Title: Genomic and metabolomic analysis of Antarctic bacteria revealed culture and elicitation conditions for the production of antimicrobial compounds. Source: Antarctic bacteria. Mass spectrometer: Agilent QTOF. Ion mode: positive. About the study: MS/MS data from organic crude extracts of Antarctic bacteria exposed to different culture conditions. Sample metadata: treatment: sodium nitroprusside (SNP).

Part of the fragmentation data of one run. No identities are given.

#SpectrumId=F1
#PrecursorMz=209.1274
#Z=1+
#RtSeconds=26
(191.1001 999);
(181.9296 200);
(170.9934 158);
(166.0345 154);
(164.1099 152);
(149.0895 131);
(163.1083 120);
(193.9879 119);
(180.9565 112);
(163.0744 109);
(137.0852 106);
(192.1121 103);
(168.9417 92);
(170.0994 90);
(89.0625 76);
(109.9567 72);
(192.0909 66);
(69.0294 65);
(191.9557 55);
(191.0417 44)
$$$$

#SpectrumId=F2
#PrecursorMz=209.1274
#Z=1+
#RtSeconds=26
(191.1024 999);
(163.1076 676);
(192.1054 278);
(137.0863 175);
(163.0743 169);
(136.0834 141);
(154.9913 127);
(167.0880 120);
(164.1093 92);
(84.0664 77);
(141.0285 76);
(193.1122 70);
(138.0755 69);
(135.0762 66);
(142.1796 50);
(94.9682 50);
(174.0933 40);
(138.0942 34);
(134.0424 33);
(110.0467 32);
(125.9302 31);
(83.9384 30);
(127.0738 28);
(121.0532 27);
(121.0761 25);
(105.0551 25);
(167.9378 22);
(167.8288 22)
$$$$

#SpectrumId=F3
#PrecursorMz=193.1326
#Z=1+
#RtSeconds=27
(135.0768 999);
(136.0818 380);
(97.0601 193);
(123.9309 167);
(119.0412 152);
(165.0815 127);
(150.0378 107);
(122.0649 97);
(167.8649 90);
(133.0562 80);
(150.0935 72);
(93.0371 56);
(70.0509 52);
(151.0407 52);
(108.0567 51);
(190.8263 46);
(125.0386 39);
(95.0426 37);
(121.0465 37);
(137.0830 33);
(96.9222 29);
(149.0057 28);
(177.1155 27);
(96.0493 23);
(96.9869 14)
$$$$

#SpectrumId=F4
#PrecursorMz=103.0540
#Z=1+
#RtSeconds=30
(77.0255 999);
(51.0108 467);
(78.0295 123);
(60.0673 39);
(52.0172 35);
(50.0019 32);
(79.0384 27)
$$$$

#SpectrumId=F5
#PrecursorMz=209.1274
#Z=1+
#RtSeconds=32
(191.1020 999);
(163.1081 213);
(192.1027 169);
(163.0732 84);
(135.0609 75);
(136.0842 75);
(166.1051 70);
(137.0938 45);
(187.0102 36);
(164.1105 32);
(141.0819 22);
(149.9317 19);
(192.0804 16);
(109.0624 16);
(180.9536 11)
$$$$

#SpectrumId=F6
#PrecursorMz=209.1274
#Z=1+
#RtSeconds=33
(191.1011 999);
(190.9697 333);
(141.0862 271);
(163.0702 264);
(125.0895 234);
(193.1185 214);
(167.0600 152);
(134.9559 142);
(149.9819 135);
(163.0841 133);
(108.0298 117);
(192.0544 106);
(184.0805 97);
(173.0918 87);
(81.0180 76);
(113.0153 66);
(151.0726 60);
(163.1012 48);
(142.0276 28)
$$$$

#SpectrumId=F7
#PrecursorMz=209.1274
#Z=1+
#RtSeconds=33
(191.1017 999);
(163.1067 806);
(85.0245 230);
(167.0621 210);
(109.0595 201);
(125.0547 198);
(149.0908 178);
(121.0476 150);
(165.1118 141);
(137.0912 139);
(141.0780 120);
(69.0609 112);
(122.0269 108);
(176.0628 107);
(163.0747 105);
(96.0672 103);
(193.1153 94);
(110.9592 93);
(122.0516 92);
(168.0825 92);
(113.0228 86);
(79.0383 85);
(113.0923 83);
(139.1048 78);
(136.1002 75);
(135.0161 75);
(70.0525 75);
(164.1000 74)
$$$$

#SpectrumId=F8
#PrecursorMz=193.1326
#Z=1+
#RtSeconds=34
(135.0758 999);
(177.1158 310);
(136.0908 304);
(176.1087 219);
(109.0300 192);
(152.0518 164);
(55.0108 99);
(149.0056 76)
$$$$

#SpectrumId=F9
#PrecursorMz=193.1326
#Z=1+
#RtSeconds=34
(135.0773 999);
(136.0862 420);
(177.1283 192);
(125.0552 166);
(73.0357 162);
(180.9893 127);
(68.0366 106);
(163.0685 74);
(122.0441 65);
(96.0547 58);
(178.1032 50);
(175.0412 45);
(178.1290 44);
(162.1003 40);
(148.0753 39);
(175.1052 37);
(134.0815 32);
(164.1096 19);
(151.0768 18);
(83.0473 15)
$$$$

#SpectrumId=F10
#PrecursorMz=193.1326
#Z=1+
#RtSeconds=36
(135.0760 999);
(136.0793 290);
(98.0456 235);
(135.0292 206);
(150.0998 139);
(100.0591 135);
(120.0120 123);
(75.0418 122);
(125.0579 118);
(58.0514 116);
(168.0499 114);
(151.0715 111);
(84.0719 101);
(175.1036 94);
(108.0658 82);
(153.1102 70);
(177.1241 69);
(82.9688 68);
(121.0314 64);
(150.0675 64);
(97.0320 62);
(137.0938 61);
(160.1031 60);
(167.0339 55);
(134.0820 54);
(178.0657 54);
(122.9599 51);
(174.0921 51)
$$$$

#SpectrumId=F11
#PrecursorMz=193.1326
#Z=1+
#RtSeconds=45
(135.0728 999);
(163.1005 506);
(138.9409 496);
(148.0641 490);
(151.0304 402);
(161.8869 387);
(120.0474 375);
(164.0563 351);
(176.1135 349);
(98.0495 315);
(58.0509 276);
(166.0458 273);
(136.0828 271);
(166.0689 229);
(178.0274 229);
(167.0762 228);
(138.0463 228);
(178.0828 200);
(165.9963 135);
(150.1140 126);
(137.0852 120);
(152.0517 111);
(176.8462 98)
$$$$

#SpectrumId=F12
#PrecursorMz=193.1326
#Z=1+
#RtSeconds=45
(135.0754 999);
(136.0802 304);
(70.0512 165);
(77.0242 102);
(178.0888 95);
(178.1279 82);
(148.0907 80);
(176.1068 80);
(108.0497 76);
(98.0435 71);
(54.0208 70);
(147.0387 67);
(55.0064 62);
(135.0333 59);
(178.1057 55);
(53.0256 55);
(126.0185 53);
(123.0410 53);
(122.0519 52);
(152.0929 50);
(113.0911 44);
(71.0556 41);
(133.0565 39);
(177.1237 38);
(137.0816 34);
(177.0922 33);
(122.0784 28);
(175.1024 24)
$$$$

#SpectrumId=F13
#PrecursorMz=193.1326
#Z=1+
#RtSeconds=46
(135.0755 999);
(120.0527 254);
(121.0575 231);
(108.0508 202);
(95.0471 167);
(133.0602 160);
(108.0655 138);
(149.0938 132);
(55.0423 130);
(69.0179 107);
(56.0361 105);
(136.0795 103);
(131.0560 94);
(68.0365 94);
(70.0509 87);
(107.0612 85);
(107.0452 85);
(134.0455 84);
(57.0222 83);
(119.0471 81);
(159.0724 80);
(134.0668 78);
(109.0614 75);
(152.0729 75);
(67.0388 73);
(81.0318 72);
(84.0317 70);
(78.0210 65)
$$$$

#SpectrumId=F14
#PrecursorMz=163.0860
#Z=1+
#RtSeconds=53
(123.0754 999);
(122.0686 519);
(147.0709 371);
(136.0840 190);
(121.0606 178);
(120.0575 110);
(135.0753 103);
(124.0779 95);
(118.0457 74);
(94.0507 73);
(93.0492 73);
(68.0337 66);
(109.0330 65);
(137.0618 64);
(119.0472 60);
(137.0877 55);
(92.0379 49);
(79.0377 48);
(132.0487 48);
(55.0433 46);
(53.0246 45);
(149.0896 43);
(93.0287 42);
(96.0455 38);
(80.0333 38);
(107.0451 37);
(109.0616 36);
(124.0535 36)
$$$$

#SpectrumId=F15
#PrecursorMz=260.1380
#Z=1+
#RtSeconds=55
(227.0874 999);
(242.1094 994);
(70.0513 632);
(136.0586 574);
(107.0361 458);
(226.0776 285);
(243.1143 260);
(228.0900 228);
(147.0265 120);
(203.0732 113);
(153.0554 95);
(155.0629 83);
(225.0870 82);
(161.0608 80);
(226.1154 77);
(220.0439 73);
(244.0771 70);
(148.0314 68);
(201.0826 67);
(216.0823 67);
(124.0758 65);
(98.0420 61);
(138.0330 61);
(242.0805 57);
(230.1205 57);
(137.0646 56);
(174.0720 56);
(204.1336 54)
$$$$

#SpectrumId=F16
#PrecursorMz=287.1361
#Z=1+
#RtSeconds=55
(152.0532 999);
(134.0440 634);
(270.0973 565);
(213.0651 543);
(227.0193 522);
(82.0471 453);
(139.0725 389);
(252.0994 328);
(256.9597 320);
(124.9744 307);
(209.0750 272);
(269.0941 269);
(241.0718 265);
(272.0847 244);
(189.1244 241);
(136.0597 223);
(175.1051 214);
(84.0644 213);
(272.0407 209);
(271.9525 205);
(253.0772 190);
(137.0602 184);
(153.0546 165);
(199.0699 163);
(138.0787 154);
(257.1436 147);
(174.1046 147);
(192.0421 131)
$$$$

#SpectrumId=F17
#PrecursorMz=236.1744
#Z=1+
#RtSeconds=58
(177.1214 999);
(194.1472 510);
(60.0312 344);
(109.0621 256);
(195.1462 183);
(84.0581 157);
(211.1318 157);
(211.0689 153);
(190.0101 150);
(178.1222 140);
(87.0896 135);
(191.0982 122);
(121.0562 114);
(69.0545 112);
(192.0939 111);
(73.0355 100);
(194.0724 97);
(116.0928 91);
(108.0679 89);
(86.0833 80);
(72.0296 79);
(180.0486 78);
(164.0733 77);
(210.9680 62);
(180.9735 61);
(99.0289 57);
(114.0831 57);
(177.0852 56)
$$$$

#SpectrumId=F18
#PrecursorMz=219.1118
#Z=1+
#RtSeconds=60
(106.0502 999);
(157.0557 908);
(159.0742 899);
(180.0841 857);
(122.0790 845);
(201.0867 666);
(149.0967 520);
(133.0585 518);
(177.0323 464);
(152.0526 431);
(193.0830 422);
(191.0952 386);
(173.0952 335);
(176.0811 304);
(193.0980 267);
(203.1013 260);
(94.0554 253);
(135.0486 140)
$$$$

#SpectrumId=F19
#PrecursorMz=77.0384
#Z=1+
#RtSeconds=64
(51.0108 999);
(50.0044 128);
(52.0181 107);
(53.0284 44);
(51.0312 11)
$$$$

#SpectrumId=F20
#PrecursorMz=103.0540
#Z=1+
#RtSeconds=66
(51.0109 999);
(50.0025 119);
(77.0250 115);
(52.0139 30);
(75.0078 25);
(73.9997 15)
$$$$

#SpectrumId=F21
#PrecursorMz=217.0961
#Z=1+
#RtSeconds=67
(174.0500 999);
(131.0303 894);
(199.0669 769);
(173.0622 730);
(143.0356 667);
(184.0385 628);
(121.0453 624);
(175.0685 337);
(191.0936 325);
(145.0600 266)
$$$$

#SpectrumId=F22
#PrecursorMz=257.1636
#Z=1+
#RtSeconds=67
(121.0490 999);
(137.0915 942);
(103.0389 787);
(77.0250 736);
(93.0555 291);
(199.0396 116);
(91.0419 106);
(138.0973 93);
(102.0330 80);
(124.0125 76);
(215.0977 73);
(120.0606 68);
(90.0289 68);
(70.0151 58);
(203.0046 55);
(122.0527 54);
(150.0965 50);
(97.0239 48);
(213.0834 47);
(108.0282 47);
(94.0339 38);
(51.0117 36);
(172.0983 31);
(96.0592 30);
(105.0558 17);
(120.0271 17);
(53.0260 16);
(65.0295 15)
$$$$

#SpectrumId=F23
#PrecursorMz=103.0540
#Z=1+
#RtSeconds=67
(51.0107 999);
(77.0237 235);
(50.0025 171);
(74.0024 83);
(62.0000 43);
(63.0093 25);
(60.9950 24);
(74.9087 23)
$$$$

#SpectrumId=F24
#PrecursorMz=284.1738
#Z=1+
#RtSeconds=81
(130.0483 999);
(131.0493 270);
(266.1500 266);
(115.0727 250);
(170.0387 219);
(267.0954 182);
(256.1783 170);
(250.1384 152);
(268.1267 136);
(155.0647 126);
(244.1059 118);
(166.0688 99);
(132.0702 97);
(255.0127 88);
(244.1235 85);
(227.1712 69);
(215.9957 61);
(269.0894 54);
(125.0540 47);
(214.1485 34);
(200.0871 34);
(266.0023 28);
(267.1586 21)
$$$$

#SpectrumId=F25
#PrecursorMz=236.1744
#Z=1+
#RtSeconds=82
(177.1203 999);
(178.1241 379);
(194.1479 323);
(212.0995 309);
(195.1496 249);
(122.0662 214);
(180.0422 213);
(121.0591 212);
(122.0776 185);
(194.0983 155);
(196.0773 112);
(208.1196 108);
(80.0333 96);
(207.0884 93);
(167.1039 85);
(170.0451 81);
(209.1085 70);
(192.1174 61);
(178.0683 57);
(207.0685 50);
(194.0710 45);
(220.1107 35)
$$$$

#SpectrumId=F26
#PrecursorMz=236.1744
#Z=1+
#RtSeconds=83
(177.1202 999);
(178.1227 214);
(194.1465 209);
(122.0668 143);
(132.0625 121);
(180.0582 110);
(162.0779 106);
(99.0297 97);
(68.0382 91);
(69.0571 90);
(172.0524 79);
(167.0413 79);
(194.1263 78);
(86.0811 73);
(194.0711 71);
(164.9780 69);
(147.0784 63);
(194.0963 57);
(144.0862 51);
(208.1118 50);
(132.9778 45);
(195.1540 44);
(225.0733 44);
(121.0634 44);
(153.0595 39);
(176.0836 39);
(53.0234 39);
(151.0658 36)
$$$$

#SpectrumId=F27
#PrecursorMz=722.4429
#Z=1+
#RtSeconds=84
(722.4335 999);
(353.7710 8);
(718.0026 8);
(606.1808 6);
(445.8275 6)
$$$$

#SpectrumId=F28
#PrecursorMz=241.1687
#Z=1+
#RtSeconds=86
(105.0561 999);
(137.0915 325);
(150.1001 205);
(174.0821 120);
(224.0848 94);
(198.0552 62);
(146.0505 54);
(136.0921 52);
(57.0198 39);
(96.0562 38);
(166.0728 33);
(77.0295 29);
(214.1105 20);
(149.0961 19);
(212.0813 17);
(200.0660 16)
$$$$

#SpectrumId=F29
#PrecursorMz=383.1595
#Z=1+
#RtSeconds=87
(91.0404 999);
(131.0568 939);
(257.0174 909);
(191.1053 603);
(338.1099 587);
(149.0869 571);
(121.0477 498);
(182.0649 464);
(139.0336 460);
(171.0406 457);
(323.2147 359);
(311.0657 356);
(281.0761 296);
(106.0576 276);
(118.0482 248);
(262.0925 222);
(203.1408 192);
(199.0343 181);
(264.8024 172);
(265.0782 122);
(65.9508 54)
$$$$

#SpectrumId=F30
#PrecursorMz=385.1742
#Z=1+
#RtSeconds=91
(356.1533 999);
(299.0892 847);
(369.1327 681);
(141.0531 570);
(180.0495 533);
(313.1355 448);
(249.0694 435);
(238.0811 435);
(367.1474 422);
(195.1355 390);
(359.1284 345);
(311.0831 340);
(195.0534 322);
(302.1125 312);
(354.1458 287);
(370.2480 265);
(316.8264 228);
(330.1888 227);
(211.0644 221);
(113.9514 192);
(170.0950 178);
(207.0746 135);
(382.7339 129);
(294.1270 128);
(213.0483 91)
$$$$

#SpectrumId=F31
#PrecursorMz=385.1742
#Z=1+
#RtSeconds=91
(121.0497 999);
(81.0181 888);
(144.0600 603);
(162.0699 580);
(187.0722 579);
(105.0546 571);
(174.0555 546);
(181.0594 545);
(145.0192 524);
(176.1229 443);
(288.0169 432);
(214.0438 430);
(268.0754 423);
(331.1766 411);
(221.0565 396);
(372.1398 386);
(314.0552 377);
(82.0530 374);
(247.1611 374);
(100.0591 317);
(72.0361 304);
(261.0837 301);
(151.9744 287);
(81.0522 286);
(237.0788 282);
(241.1560 272);
(268.0920 259);
(241.1157 249)
$$$$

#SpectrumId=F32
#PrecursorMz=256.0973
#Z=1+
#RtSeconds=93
(134.0440 999);
(65.0263 822);
(79.0404 701);
(106.0521 691);
(77.0253 595);
(91.0405 400);
(154.0461 380);
(156.0638 262);
(135.0475 239);
(144.0650 220);
(170.0467 212);
(105.0556 206);
(130.0508 200);
(184.0562 198);
(103.0434 198);
(157.0717 197);
(115.0385 187);
(66.0295 182);
(162.0349 175);
(116.0435 174);
(120.0318 172);
(67.0396 169);
(168.0609 157);
(184.0759 155);
(78.0276 154);
(128.0501 144);
(196.0554 142);
(107.0530 141)
$$$$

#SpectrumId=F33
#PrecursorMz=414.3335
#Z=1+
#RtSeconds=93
(98.0830 999);
(81.0208 721);
(55.0423 556);
(121.0524 549);
(85.0174 484);
(167.0524 409);
(126.1106 396);
(108.0263 394);
(168.0327 392);
(216.0685 386);
(79.0419 383);
(295.0603 329);
(105.0525 329);
(251.0935 319);
(344.9993 308);
(190.0649 297);
(209.0894 288);
(84.0654 284);
(215.0635 278);
(293.1389 267);
(103.0412 261);
(148.9848 261);
(67.0399 259);
(176.0684 251);
(299.1551 247);
(125.0620 243);
(107.0747 237);
(115.0431 236)
$$$$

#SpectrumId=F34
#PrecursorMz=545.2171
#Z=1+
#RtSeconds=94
(545.2108 999);
(502.0830 39);
(373.1765 26);
(345.1862 24);
(529.1897 22);
(528.1483 22);
(385.1397 22);
(441.1542 22);
(213.0606 21);
(398.1908 20);
(356.1282 19);
(330.2468 16);
(489.1583 15);
(120.0470 14);
(417.1519 14);
(55.9059 13);
(462.1642 13);
(537.7554 6)
$$$$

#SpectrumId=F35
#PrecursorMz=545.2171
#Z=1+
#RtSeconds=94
(545.2110 999);
(385.1274 128);
(217.1092 104);
(269.0916 97);
(362.2597 84);
(441.1539 78);
(333.0910 70);
(59.0395 68);
(369.0399 67);
(441.1849 66);
(333.0185 58);
(527.2304 56);
(326.1265 53);
(300.1025 52);
(300.1721 52);
(443.0805 52);
(476.2588 49);
(270.1125 46);
(279.2090 45);
(495.2193 43);
(301.0918 40);
(516.3154 40);
(222.1090 40);
(530.2373 39);
(382.2230 38);
(355.1354 38);
(197.1141 37);
(299.0981 36)
$$$$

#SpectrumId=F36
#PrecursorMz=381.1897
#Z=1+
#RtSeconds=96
(336.1544 999);
(338.1642 346);
(255.0919 234);
(239.1085 167);
(337.1592 155);
(296.1223 153);
(347.2840 147);
(364.1457 140);
(292.1479 136);
(293.1167 116);
(365.3047 102);
(115.0591 99);
(109.0817 91);
(265.1100 89);
(254.1317 87);
(339.1685 85);
(363.1702 82);
(231.1422 80);
(266.1156 74);
(294.0996 63);
(219.0522 63);
(130.0729 56);
(295.1230 56);
(267.0472 55);
(338.0533 50);
(308.1155 49);
(190.1248 48);
(349.1225 46)
$$$$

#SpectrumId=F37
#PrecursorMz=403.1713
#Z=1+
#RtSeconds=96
(277.0770 999);
(148.0482 455);
(279.0931 311);
(133.0238 235);
(332.1160 219);
(278.0788 178);
(359.1308 171);
(121.0552 170);
(150.0809 163);
(333.1255 159);
(181.1149 140);
(84.0703 136);
(280.0947 134);
(197.0841 129);
(241.0596 125);
(332.1924 115);
(307.1218 107);
(216.0841 101);
(149.0535 96);
(69.0181 95);
(221.1092 87);
(285.1385 84);
(224.0754 83);
(262.1215 81);
(388.1954 80);
(387.1656 74);
(360.1346 73);
(105.0569 72)
$$$$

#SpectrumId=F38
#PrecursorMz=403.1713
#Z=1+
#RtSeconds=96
(121.0500 999);
(133.0216 980);
(105.0565 556);
(148.0441 529);
(210.1348 484);
(287.0991 479);
(191.0634 399);
(84.0666 397);
(202.1083 364);
(199.0656 344);
(146.0261 340);
(130.0532 332);
(97.0869 303);
(70.0236 278);
(182.0701 260);
(55.0445 254);
(99.0792 250);
(149.0500 249);
(254.0619 243);
(81.0543 224);
(280.1225 224);
(148.0940 215);
(83.0572 205);
(69.0231 202);
(165.0968 196);
(114.0816 191);
(191.0079 191);
(323.1555 180)
$$$$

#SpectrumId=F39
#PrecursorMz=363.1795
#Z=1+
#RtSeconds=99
(320.1239 999);
(293.1109 532);
(255.0969 409);
(346.1397 331);
(109.0620 317);
(281.1112 285);
(321.1289 274);
(228.0970 272);
(318.1444 200);
(83.0490 115);
(187.0689 112);
(279.0995 103);
(295.1306 100);
(264.0916 99);
(256.0981 97);
(304.1286 95);
(328.2408 91);
(212.0832 91);
(132.0733 84);
(265.1235 82);
(243.0977 82);
(181.0726 81);
(266.1040 79);
(240.0934 75);
(322.1349 75);
(347.1577 74);
(308.1230 71);
(291.0982 69)
$$$$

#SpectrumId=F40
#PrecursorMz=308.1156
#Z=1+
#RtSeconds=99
(292.1162 999);
(293.1146 918);
(248.0822 633);
(194.0313 444);
(127.0582 430);
(248.1149 421);
(133.0681 321);
(267.1327 296);
(182.0398 289);
(83.0207 278);
(85.0569 278);
(109.0465 276);
(205.0353 271);
(249.0822 269);
(124.0666 266);
(291.1753 250);
(278.1004 236);
(173.0414 223);
(275.1966 217);
(268.1033 212);
(255.0942 196);
(276.0960 166);
(294.1116 165);
(218.0218 164);
(253.1314 153);
(179.9817 150);
(293.0273 146);
(151.0978 139)
$$$$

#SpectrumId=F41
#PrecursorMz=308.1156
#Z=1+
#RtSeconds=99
(248.0788 999);
(182.0320 532);
(121.0512 379);
(231.0533 353);
(205.0319 279);
(290.1712 270);
(249.0880 266);
(293.1216 253);
(256.1430 226);
(191.1354 209);
(200.0811 208);
(216.0401 197);
(149.1185 189);
(292.1302 173);
(105.0541 159);
(85.0554 149);
(220.0416 148);
(281.1100 147);
(207.0974 144);
(189.1233 133);
(250.1023 132);
(183.0407 131);
(142.0491 129);
(82.0559 129);
(265.1182 126);
(216.0243 125);
(232.0492 122);
(264.0778 121)
$$$$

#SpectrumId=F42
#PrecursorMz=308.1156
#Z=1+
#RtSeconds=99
(121.0516 999);
(93.0563 866);
(67.0435 795);
(132.0657 684);
(103.0396 638);
(91.0406 607);
(105.0563 530);
(115.0373 498);
(182.0336 475);
(235.0681 431);
(134.0409 410);
(172.0821 386);
(181.0694 382);
(236.1456 371);
(216.0292 318);
(122.0485 309);
(162.0998 308);
(137.9991 302);
(142.0508 302);
(182.0948 300);
(165.0527 300);
(210.0974 290);
(191.1430 269);
(168.0654 267);
(85.0713 261);
(158.0478 256);
(223.1011 253);
(196.0823 252)
$$$$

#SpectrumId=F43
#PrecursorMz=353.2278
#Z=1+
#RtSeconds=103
(144.0527 999);
(235.1003 643);
(135.0634 515);
(239.0898 512);
(62.0496 510);
(335.2022 498);
(130.0474 444);
(336.2006 428);
(99.0350 412);
(221.0800 402);
(243.1657 401);
(208.9386 379);
(337.2289 365);
(337.0945 338);
(236.0862 330);
(130.0346 297);
(338.2319 284);
(125.0094 284);
(239.1361 276);
(109.0604 243);
(320.1814 241);
(69.0595 228);
(225.0954 222);
(250.0693 220);
(281.1143 215);
(177.1552 188);
(137.0437 187);
(338.1367 175)
$$$$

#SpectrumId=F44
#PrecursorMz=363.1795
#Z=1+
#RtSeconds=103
(255.0944 999);
(293.1126 976);
(121.0516 957);
(320.1275 907);
(276.1228 670);
(306.1387 655);
(263.1127 625);
(288.1231 528);
(302.1318 498);
(306.1073 409);
(81.0208 382);
(321.1221 375);
(348.1468 372);
(281.1164 340);
(228.0751 331);
(105.0568 324);
(293.1382 321);
(87.0299 309);
(292.1060 309);
(126.1129 304);
(149.0577 303);
(329.1434 300);
(169.0576 293);
(264.1265 246);
(228.1217 245);
(304.1249 244);
(346.1331 218);
(173.0645 217)
$$$$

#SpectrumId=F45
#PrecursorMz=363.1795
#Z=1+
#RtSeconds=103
(121.0521 999);
(93.0558 206);
(105.0559 179);
(69.0573 137);
(278.1181 131);
(83.0466 116);
(234.0974 113);
(263.1042 96);
(182.0826 94);
(264.1040 93);
(196.0797 92);
(306.1019 92);
(265.1129 86);
(184.0943 83);
(168.0653 83);
(173.0868 83);
(91.0429 83);
(156.0673 78);
(106.0516 77);
(225.0934 76);
(237.1231 75);
(132.9972 73);
(93.0185 69);
(94.0153 67);
(107.0444 65);
(301.1123 65);
(223.0700 65);
(182.0983 61)
$$$$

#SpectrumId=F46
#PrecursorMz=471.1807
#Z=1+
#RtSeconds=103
(471.1740 999);
(263.0801 240);
(456.3497 95);
(192.1154 80);
(455.3175 75);
(456.1856 52);
(414.2349 52);
(412.3007 50);
(340.1561 49);
(166.1114 47);
(336.1430 46);
(315.1483 46);
(139.0982 30);
(264.0697 29);
(454.2064 29);
(412.1896 20);
(282.0890 19);
(469.3348 14)
$$$$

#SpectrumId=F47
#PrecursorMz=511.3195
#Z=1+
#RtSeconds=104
(511.3121 999);
(203.0409 56);
(331.2461 52);
(452.1743 36);
(256.0816 35);
(140.0505 28);
(420.2447 24);
(258.1417 23);
(248.1237 23);
(393.1642 22);
(249.1082 22);
(313.1438 22);
(358.2377 21);
(236.0990 20);
(254.0950 19);
(309.1996 19);
(260.1428 19);
(149.1006 18);
(475.2709 17);
(297.1206 17);
(376.1168 16);
(182.0157 16);
(74.0503 16);
(414.2257 16);
(112.9308 16);
(175.0895 15);
(251.1205 15);
(197.1475 15)
$$$$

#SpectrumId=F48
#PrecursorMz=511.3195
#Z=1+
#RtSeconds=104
(74.0482 999);
(203.0362 661);
(121.0490 236);
(109.0870 221);
(100.0640 219);
(273.1119 204);
(72.0675 173);
(156.1234 171);
(331.2431 171);
(123.0719 156);
(453.1982 127);
(70.0516 124);
(332.2449 109);
(281.1777 108);
(227.0623 98);
(58.0537 95);
(110.0807 92);
(201.0119 89);
(152.0898 86);
(197.1132 86);
(156.0493 85);
(133.0517 84);
(340.2326 84);
(479.4445 84);
(225.0192 82);
(255.1390 81);
(187.1172 79);
(121.0893 77)
$$$$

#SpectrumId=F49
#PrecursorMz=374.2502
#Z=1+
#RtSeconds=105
(105.0577 999);
(110.0480 283);
(96.0305 256);
(84.0321 248);
(121.0517 230);
(55.0452 209);
(106.0593 197);
(56.0389 176);
(149.0923 168);
(230.0921 166);
(136.0612 165);
(144.0519 157);
(114.0450 156);
(271.1149 155);
(99.0299 152);
(214.1036 140);
(158.0549 139);
(126.0423 130);
(67.0432 126);
(308.1123 123);
(138.0417 120);
(137.0709 119);
(69.0569 114);
(200.1041 112);
(121.0875 109);
(164.0766 109);
(85.0865 107);
(194.1341 107)
$$$$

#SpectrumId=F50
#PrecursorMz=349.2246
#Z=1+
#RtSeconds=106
(229.1570 999);
(291.1317 906);
(333.1909 860);
(93.0580 419);
(253.1721 335);
(334.1234 305);
(335.0851 296);
(254.0954 252);
(294.1841 226);
(279.1868 181);
(121.0484 180);
(227.1715 172);
(190.7905 164);
(335.1327 158);
(234.0714 156);
(141.0625 110);
(107.0788 103);
(308.1767 91)
$$$$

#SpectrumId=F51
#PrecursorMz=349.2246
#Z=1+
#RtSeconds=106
(105.0567 999);
(121.0487 987);
(77.0248 390);
(93.0584 314);
(103.0397 261);
(229.1555 250);
(91.0402 155);
(199.0685 146);
(60.0425 118);
(122.0428 104);
(241.1550 103);
(69.0564 94);
(84.0717 92);
(122.0575 89);
(137.0823 84);
(180.0802 83);
(244.0770 77);
(203.1350 75);
(204.0125 73);
(250.0034 65);
(110.0476 64);
(214.1019 60);
(164.0766 59);
(138.0974 59);
(216.1017 57);
(168.0594 57);
(137.0504 56);
(113.0278 55)
$$$$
